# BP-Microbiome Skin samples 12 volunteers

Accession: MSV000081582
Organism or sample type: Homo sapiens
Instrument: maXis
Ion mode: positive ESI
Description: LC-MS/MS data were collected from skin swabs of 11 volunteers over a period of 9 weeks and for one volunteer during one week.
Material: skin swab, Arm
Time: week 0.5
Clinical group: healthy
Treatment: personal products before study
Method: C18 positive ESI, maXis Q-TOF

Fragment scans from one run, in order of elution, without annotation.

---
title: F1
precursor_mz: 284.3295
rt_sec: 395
MZ: [80.951, 149.138, 179.094, 191.175, 199.172, 218.984, 229.200, 238.831, 240.227, 246.270, 247.207, 248.910, 269.140, 284.330]
y: [79, 88, 82, 82, 103, 84, 79, 136, 101, 109, 135, 100, 85, 999]

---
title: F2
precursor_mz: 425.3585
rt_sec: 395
MZ: [97.103, 169.194, 180.996, 220.969, 239.144, 273.298, 288.928, 309.279, 324.328, 325.324, 385.190, 387.155, 400.258, 407.338]
y: [122, 142, 91, 105, 103, 91, 103, 179, 999, 338, 93, 137, 89, 125]

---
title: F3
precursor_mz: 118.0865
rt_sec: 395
MZ: [101.062, 118.087]
y: [331, 999]

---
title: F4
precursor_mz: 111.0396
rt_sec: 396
MZ: [87.007, 88.021, 96.006, 97.026, 99.012, 100.030, 103.979, 111.040]
y: [899, 856, 842, 856, 928, 999, 171, 856]

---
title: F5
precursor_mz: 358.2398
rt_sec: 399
MZ: [95.088, 138.132, 163.076, 189.113, 214.052, 220.939, 227.065, 279.238, 323.217, 323.264, 341.248, 342.242, 343.224, 358.242]
y: [837, 837, 999, 823, 891, 635, 972, 648, 756, 688, 742, 688, 851, 742]

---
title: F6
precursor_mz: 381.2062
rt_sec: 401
MZ: [151.091, 285.146, 304.192, 316.194, 320.201, 341.203, 341.235, 342.312, 345.989, 359.227, 361.210, 363.194, 363.307, 364.308]
y: [270, 236, 298, 291, 194, 687, 208, 319, 444, 631, 180, 618, 999, 340]

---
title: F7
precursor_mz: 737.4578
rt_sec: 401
MZ: [119.084, 134.085, 159.097, 199.125, 206.777, 243.151, 255.231, 363.194, 364.201, 381.155, 381.204, 385.179, 553.913, 735.438]
y: [417, 794, 506, 465, 506, 465, 513, 999, 452, 417, 643, 678, 424, 465]

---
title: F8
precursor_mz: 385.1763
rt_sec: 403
MZ: [104.982, 123.078, 151.027, 165.102, 210.957, 247.088, 265.195, 343.208, 361.376, 367.276, 369.226, 383.181, 383.215, 385.180]
y: [219, 153, 170, 186, 134, 144, 166, 248, 219, 206, 199, 193, 147, 999]

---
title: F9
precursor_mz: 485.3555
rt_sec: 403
MZ: [102.068, 133.086, 139.108, 177.108, 185.135, 219.128, 243.141, 290.925, 298.168, 336.758, 361.860, 362.189, 482.342, 483.362]
y: [595, 999, 476, 500, 563, 539, 507, 491, 619, 563, 507, 523, 484, 650]

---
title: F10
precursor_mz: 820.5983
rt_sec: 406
MZ: [80.053, 87.040, 89.061, 124.075, 133.089, 170.196, 175.091, 249.186, 351.140, 613.039, 767.291, 804.572, 818.327, 820.600]
y: [231, 213, 238, 206, 274, 206, 238, 245, 224, 224, 199, 210, 274, 999]

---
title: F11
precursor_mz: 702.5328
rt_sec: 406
MZ: [112.049, 113.924, 117.090, 124.086, 133.091, 201.046, 221.134, 252.132, 310.279, 311.306, 385.170, 404.173, 631.466, 702.532]
y: [211, 187, 180, 235, 197, 221, 197, 200, 200, 287, 211, 228, 190, 999]

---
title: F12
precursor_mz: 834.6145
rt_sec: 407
MZ: [124.083, 127.147, 133.085, 140.069, 203.123, 221.137, 232.125, 337.945, 388.956, 399.244, 619.222, 641.321, 832.881, 834.624]
y: [513, 495, 999, 468, 576, 549, 477, 495, 540, 540, 567, 540, 648, 657]

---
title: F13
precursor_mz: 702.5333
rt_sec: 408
MZ: [133.109, 134.906, 154.092, 166.087, 183.206, 295.982, 349.202, 371.084, 442.100, 474.282, 502.145, 503.313, 608.388, 702.534]
y: [163, 165, 158, 137, 168, 142, 175, 150, 137, 142, 147, 155, 145, 999]

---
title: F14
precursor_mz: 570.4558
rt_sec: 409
MZ: [89.057, 91.872, 113.135, 117.091, 222.146, 258.162, 270.099, 301.200, 379.243, 403.202, 509.392, 553.430, 554.444, 570.458]
y: [235, 252, 181, 210, 199, 256, 206, 210, 195, 178, 181, 501, 185, 999]

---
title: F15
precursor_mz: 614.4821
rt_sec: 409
MZ: [113.134, 129.096, 175.091, 177.111, 187.128, 227.206, 253.143, 456.349, 531.387, 532.395, 597.459, 597.500, 598.454, 614.491]
y: [305, 428, 325, 290, 300, 280, 280, 280, 413, 482, 635, 320, 305, 999]

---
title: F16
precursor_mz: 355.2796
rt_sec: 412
MZ: [135.003, 140.073, 177.162, 205.011, 226.948, 245.194, 270.184, 299.212, 309.229, 332.311, 338.339, 339.328, 353.348, 355.276]
y: [275, 222, 275, 275, 169, 275, 257, 240, 205, 298, 304, 199, 257, 999]

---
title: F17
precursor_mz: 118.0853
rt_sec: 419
MZ: [100.886, 118.085]
y: [138, 999]

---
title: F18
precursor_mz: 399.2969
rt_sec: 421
MZ: [140.083, 185.127, 189.135, 220.936, 237.168, 308.154, 308.918, 333.857, 339.265, 340.271, 357.201, 366.012, 381.310, 399.299]
y: [103, 84, 115, 99, 82, 88, 88, 86, 999, 350, 99, 95, 103, 561]

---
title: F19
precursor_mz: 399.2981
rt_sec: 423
MZ: [110.103, 127.075, 216.924, 225.761, 251.189, 315.243, 319.941, 339.264, 339.309, 340.265, 341.290, 342.977, 393.884, 397.295]
y: [213, 258, 182, 163, 190, 258, 228, 999, 285, 289, 175, 171, 194, 194]

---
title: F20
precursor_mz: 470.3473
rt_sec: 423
MZ: [88.047, 89.057, 113.129, 138.918, 161.134, 221.143, 228.240, 271.268, 285.169, 370.736, 371.732, 415.295, 462.425, 464.318]
y: [715, 752, 876, 876, 728, 703, 703, 740, 999, 925, 826, 752, 752, 789]

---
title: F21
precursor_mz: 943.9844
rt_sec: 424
MZ: [217.088, 222.146, 233.129, 259.086, 285.172, 382.891, 397.276, 443.141, 727.962, 760.423, 810.498, 869.477, 940.924, 943.998]
y: [504, 513, 603, 558, 531, 486, 495, 459, 495, 576, 504, 477, 522, 999]

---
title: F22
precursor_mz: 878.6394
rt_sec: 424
MZ: [102.070, 133.090, 134.092, 140.064, 221.140, 227.204, 271.266, 311.288, 328.020, 416.081, 471.234, 692.458, 858.497, 878.645]
y: [360, 999, 273, 324, 319, 288, 397, 273, 293, 299, 283, 299, 355, 489]

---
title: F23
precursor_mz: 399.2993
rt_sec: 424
MZ: [89.055, 94.073, 140.066, 282.276, 291.199, 296.286, 302.028, 305.246, 318.250, 322.327, 339.254, 340.300, 382.358, 397.340]
y: [712, 725, 780, 534, 630, 561, 547, 766, 547, 589, 520, 575, 903, 999]

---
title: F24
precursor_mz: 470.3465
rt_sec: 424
MZ: [125.091, 133.092, 178.124, 217.146, 280.179, 295.202, 337.094, 362.219, 370.739, 427.517, 453.334, 462.818, 462.852, 464.312]
y: [637, 956, 811, 854, 680, 680, 767, 767, 637, 854, 666, 898, 680, 999]

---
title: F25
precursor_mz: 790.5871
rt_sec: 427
MZ: [89.060, 127.147, 133.100, 147.103, 271.258, 443.229, 649.427, 735.567, 744.859, 757.171, 773.572, 774.578, 785.482, 790.590]
y: [119, 109, 91, 100, 79, 87, 90, 82, 86, 85, 139, 110, 80, 999]

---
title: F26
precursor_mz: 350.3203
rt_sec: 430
MZ: [141.160, 148.136, 151.095, 161.124, 165.120, 186.881, 203.171, 215.883, 221.155, 227.922, 285.189, 313.249, 333.299, 348.214]
y: [366, 348, 999, 535, 669, 446, 500, 384, 410, 437, 419, 598, 544, 687]

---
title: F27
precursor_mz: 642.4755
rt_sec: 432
MZ: [89.059, 125.093, 133.079, 137.136, 145.108, 177.109, 189.190, 249.139, 255.231, 283.259, 333.233, 471.226, 559.415, 642.467]
y: [483, 483, 475, 608, 508, 999, 466, 466, 782, 566, 583, 516, 508, 682]

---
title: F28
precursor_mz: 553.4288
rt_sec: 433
MZ: [89.065, 113.057, 217.140, 222.084, 227.239, 239.242, 255.230, 271.263, 272.253, 328.211, 428.261, 501.129, 551.609, 553.423]
y: [352, 357, 340, 312, 346, 312, 999, 463, 346, 318, 435, 340, 407, 608]

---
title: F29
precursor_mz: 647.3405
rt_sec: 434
MZ: [102.070, 124.075, 134.085, 151.037, 173.124, 199.128, 493.063, 527.383, 528.394, 545.426, 568.403, 591.361, 644.946, 647.342]
y: [100, 92, 90, 84, 85, 83, 80, 107, 100, 96, 73, 75, 96, 999]

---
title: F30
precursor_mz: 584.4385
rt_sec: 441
MZ: [133.085, 178.119, 200.100, 219.037, 264.196, 274.871, 296.883, 309.163, 322.882, 349.165, 419.161, 457.284, 484.213, 584.441]
y: [299, 320, 310, 406, 358, 267, 294, 283, 390, 294, 278, 294, 369, 999]

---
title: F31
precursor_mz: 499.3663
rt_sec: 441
MZ: [89.060, 133.088, 141.071, 244.153, 285.280, 287.170, 329.300, 352.244, 384.726, 385.721, 396.240, 490.848, 491.875, 492.852]
y: [855, 999, 457, 550, 813, 559, 533, 491, 576, 542, 550, 517, 542, 567]

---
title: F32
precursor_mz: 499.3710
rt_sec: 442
MZ: [89.057, 90.981, 133.086, 236.135, 269.254, 278.940, 296.188, 362.223, 373.226, 381.337, 415.251, 440.947, 490.862, 491.360]
y: [535, 745, 596, 561, 543, 482, 552, 482, 438, 447, 526, 517, 596, 999]

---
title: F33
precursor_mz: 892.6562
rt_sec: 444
MZ: [97.102, 117.094, 133.085, 177.128, 227.197, 273.179, 285.277, 356.037, 369.994, 489.996, 827.475, 875.643, 885.116, 892.653]
y: [454, 545, 469, 522, 416, 492, 424, 477, 492, 409, 424, 424, 447, 999]

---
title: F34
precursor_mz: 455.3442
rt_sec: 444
MZ: [89.061, 102.070, 133.088, 155.098, 166.093, 243.154, 284.160, 286.722, 294.681, 340.207, 343.228, 349.221, 446.823, 447.308]
y: [999, 533, 999, 524, 591, 566, 549, 566, 583, 566, 524, 575, 833, 558]

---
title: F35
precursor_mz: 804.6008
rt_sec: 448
MZ: [111.050, 115.111, 133.082, 134.998, 311.190, 315.183, 348.199, 389.242, 505.348, 752.462, 757.061, 788.990, 798.955, 804.604]
y: [254, 347, 342, 274, 424, 280, 404, 274, 269, 285, 259, 310, 342, 999]

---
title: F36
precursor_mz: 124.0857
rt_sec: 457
MZ: [108.054, 124.084]
y: [349, 999]

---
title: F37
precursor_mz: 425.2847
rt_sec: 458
MZ: [110.101, 123.122, 134.998, 149.135, 153.106, 190.008, 215.139, 278.810, 324.308, 324.333, 356.836, 367.314, 368.782, 425.285]
y: [45, 34, 27, 32, 29, 29, 27, 32, 31, 31, 28, 29, 30, 999]

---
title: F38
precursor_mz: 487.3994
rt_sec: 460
MZ: [85.073, 95.084, 110.097, 153.107, 244.153, 262.892, 276.148, 283.263, 297.246, 334.890, 362.923, 364.034, 427.367, 479.331]
y: [370, 275, 739, 529, 310, 275, 315, 350, 275, 310, 295, 270, 999, 300]

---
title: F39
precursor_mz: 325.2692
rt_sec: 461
MZ: [97.099, 132.990, 219.208, 243.188, 279.239, 284.180, 307.199, 311.292]
y: [999, 732, 899, 533, 866, 433, 533, 633]

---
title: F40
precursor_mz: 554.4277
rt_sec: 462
MZ: [131.073, 133.087, 140.071, 170.041, 205.114, 207.100, 283.175, 316.296, 327.196, 342.772, 414.886, 416.885, 538.350, 554.426]
y: [462, 435, 469, 380, 462, 530, 374, 394, 367, 374, 435, 646, 619, 999]

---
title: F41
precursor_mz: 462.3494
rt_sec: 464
MZ: [89.064, 141.167, 177.105, 178.113, 184.962, 188.109, 221.132, 335.312, 340.215, 348.717, 351.267, 453.825, 454.836, 456.345]
y: [610, 610, 663, 768, 600, 884, 715, 673, 705, 873, 768, 715, 999, 684]

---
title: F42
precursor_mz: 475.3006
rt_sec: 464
MZ: [140.064, 149.142, 247.129, 251.041, 279.823, 307.142, 325.204, 340.061, 363.168, 391.001, 419.233, 420.226, 438.779, 475.296]
y: [453, 453, 460, 406, 484, 398, 359, 500, 476, 359, 999, 351, 437, 804]

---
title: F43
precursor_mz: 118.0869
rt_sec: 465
MZ: [118.085]
y: [999]

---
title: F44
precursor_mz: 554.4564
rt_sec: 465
MZ: [89.057, 101.096, 131.073, 177.109, 236.134, 239.165, 271.260, 309.282, 328.186, 385.471, 420.888, 537.419, 538.443, 554.458]
y: [565, 528, 528, 519, 528, 584, 575, 547, 556, 622, 556, 698, 613, 999]

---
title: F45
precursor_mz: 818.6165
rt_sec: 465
MZ: [87.037, 89.064, 101.062, 127.111, 133.086, 211.249, 228.214, 363.230, 419.320, 474.927, 715.492, 746.134, 815.482, 818.620]
y: [268, 268, 359, 286, 731, 504, 263, 395, 291, 259, 291, 304, 318, 999]

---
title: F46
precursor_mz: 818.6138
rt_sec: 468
MZ: [89.059, 184.087, 201.057, 265.173, 295.227, 299.292, 328.957, 339.174, 366.180, 437.177, 588.715, 803.542, 818.610, 818.626]
y: [622, 526, 543, 508, 517, 552, 745, 517, 710, 473, 570, 508, 999, 710]

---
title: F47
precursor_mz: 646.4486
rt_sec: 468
MZ: [89.062, 133.093, 149.060, 150.056, 255.210, 258.862, 301.145, 332.826, 431.245, 433.332, 509.338, 610.408, 611.313, 646.446]
y: [281, 351, 308, 519, 286, 292, 281, 286, 362, 362, 281, 313, 319, 999]

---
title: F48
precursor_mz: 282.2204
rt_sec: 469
MZ: [102.100, 134.097, 135.100, 155.115, 161.152, 183.171, 211.136, 228.277, 282.221]
y: [111, 28, 109, 87, 95, 69, 186, 36, 999]

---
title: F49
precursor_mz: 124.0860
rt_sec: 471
MZ: [123.087, 124.084]
y: [450, 999]

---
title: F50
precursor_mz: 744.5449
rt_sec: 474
MZ: [97.099, 99.119, 113.138, 225.119, 237.091, 309.275, 320.250, 359.247, 361.266, 465.383, 488.280, 492.145, 741.531, 744.548]
y: [460, 309, 394, 335, 361, 388, 414, 421, 348, 348, 401, 329, 381, 999]

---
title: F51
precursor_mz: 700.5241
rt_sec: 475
MZ: [163.073, 225.116, 226.960, 235.197, 267.118, 295.151, 302.823, 363.256, 373.950, 399.232, 475.334, 568.327, 634.938, 700.522]
y: [237, 316, 223, 218, 353, 321, 218, 251, 246, 246, 321, 242, 283, 999]

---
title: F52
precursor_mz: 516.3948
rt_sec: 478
MZ: [90.979, 133.079, 149.059, 183.074, 185.939, 239.150, 343.192, 437.909, 442.451, 481.186, 504.866, 514.374, 514.543, 516.399]
y: [233, 224, 789, 220, 224, 206, 206, 206, 215, 242, 202, 202, 211, 999]

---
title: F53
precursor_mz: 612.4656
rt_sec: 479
MZ: [89.059, 113.127, 128.151, 145.101, 175.133, 269.110, 309.296, 310.275, 371.774, 493.496, 533.399, 567.498, 610.449, 612.472]
y: [234, 193, 227, 256, 227, 238, 223, 245, 200, 301, 197, 204, 223, 999]

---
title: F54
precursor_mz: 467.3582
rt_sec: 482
MZ: [133.087, 149.061, 239.162, 253.152, 299.285, 340.207, 349.120, 407.326, 407.373, 408.329, 409.354, 460.849, 465.344, 467.359]
y: [159, 340, 145, 181, 176, 236, 178, 999, 143, 823, 154, 170, 220, 530]

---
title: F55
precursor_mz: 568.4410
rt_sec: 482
MZ: [87.081, 93.069, 125.060, 129.983, 133.088, 151.115, 181.153, 249.161, 265.259, 283.260, 285.266, 309.278, 485.381, 568.441]
y: [363, 477, 312, 382, 344, 445, 439, 426, 604, 668, 350, 407, 337, 999]

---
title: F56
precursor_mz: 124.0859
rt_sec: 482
MZ: [82.027, 124.088]
y: [434, 999]

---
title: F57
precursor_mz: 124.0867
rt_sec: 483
MZ: [80.918, 124.089]
y: [249, 999]

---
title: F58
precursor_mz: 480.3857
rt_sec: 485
MZ: [89.059, 177.117, 200.865, 216.929, 234.074, 239.145, 337.200, 351.199, 435.368, 436.180, 436.381, 464.393, 477.438, 480.390]
y: [331, 325, 475, 393, 319, 481, 356, 537, 381, 343, 337, 331, 368, 999]

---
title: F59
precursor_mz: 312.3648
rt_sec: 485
MZ: [100.075, 175.989, 184.886, 196.982, 242.844, 273.889, 312.363]
y: [251, 312, 290, 324, 173, 179, 999]

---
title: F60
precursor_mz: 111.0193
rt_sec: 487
MZ: [89.002, 98.008, 106.009, 109.017, 111.020]
y: [865, 812, 959, 999, 679]
